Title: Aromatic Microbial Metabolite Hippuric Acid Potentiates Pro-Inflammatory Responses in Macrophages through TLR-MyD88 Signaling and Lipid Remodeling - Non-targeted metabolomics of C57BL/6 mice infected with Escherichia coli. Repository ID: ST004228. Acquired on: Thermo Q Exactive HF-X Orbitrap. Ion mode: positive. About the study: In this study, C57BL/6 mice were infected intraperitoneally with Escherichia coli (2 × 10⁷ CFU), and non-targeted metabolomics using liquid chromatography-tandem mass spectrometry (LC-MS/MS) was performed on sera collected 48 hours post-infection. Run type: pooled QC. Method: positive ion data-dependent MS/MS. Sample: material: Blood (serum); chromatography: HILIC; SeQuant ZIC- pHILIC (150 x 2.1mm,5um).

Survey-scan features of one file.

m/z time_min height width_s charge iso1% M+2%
122.0815 2.05 6.4e5 19 - - -
156.9911 2.05 5.3e5 10 - - -
222.1129 2.05 3.5e5 18 - - -
155.1295 2.05 3.3e5 11 - - -
234.0775 2.06 1.2e6 16 - - -
196.0808 2.08 5.5e5 16 - - -
88.1123 2.11 4.6e5 33 - - -
115.1233 2.11 4.5e5 42 - - -
225.1320 2.11 4.2e5 15 - - -
520.3180 2.11 3.0e5 7 - - -
390.3009 2.15 3.1e5 40 - - -
144.9826 2.19 2.5e6 128 - - -
146.9807 2.25 1.0e6 47 - - -
366.3009 2.26 8.0e5 40 1 25 -
151.0969 2.29 3.2e6 13 - - -
123.0556 2.29 2.7e6 5 - - -
343.1725 2.29 4.0e5 45 - - -
184.1814 2.30 4.9e5 175 - - -
520.3634 2.30 4.3e5 16 - - -
139.1234 2.32 7.7e6 19 - - -
523.3505 2.32 3.3e5 9 - - -
520.3610 2.33 3.1e5 16 - - -
113.1077 2.45 5.6e6 8 - - -
217.1076 2.46 3.0e6 9 - - -
160.1336 2.48 3.2e5 44 - - -
135.0808 2.48 3.1e5 17 - - -
358.2019 2.49 1.1e6 54 - - -
546.3470 2.49 4.6e5 6 - - -
496.3083 2.51 3.1e5 17 - - -
462.1473 2.52 4.1e5 41 - - -
113.1077 2.55 5.8e6 4 1 8 -
140.1267 2.55 6.4e5 41 - - -
253.1440 2.55 3.0e5 39 - - -
241.1552 2.57 4.4e5 50 - - -
280.1630 2.57 3.8e5 52 - - -
55.1480 2.59 3.3e6 13 - - -
272.1862 2.59 2.5e6 25 - - -
464.2842 2.59 3.7e5 39 - - -
599.3914 2.59 3.1e5 28 - - -
168.1235 2.63 6.5e6 15 - - -
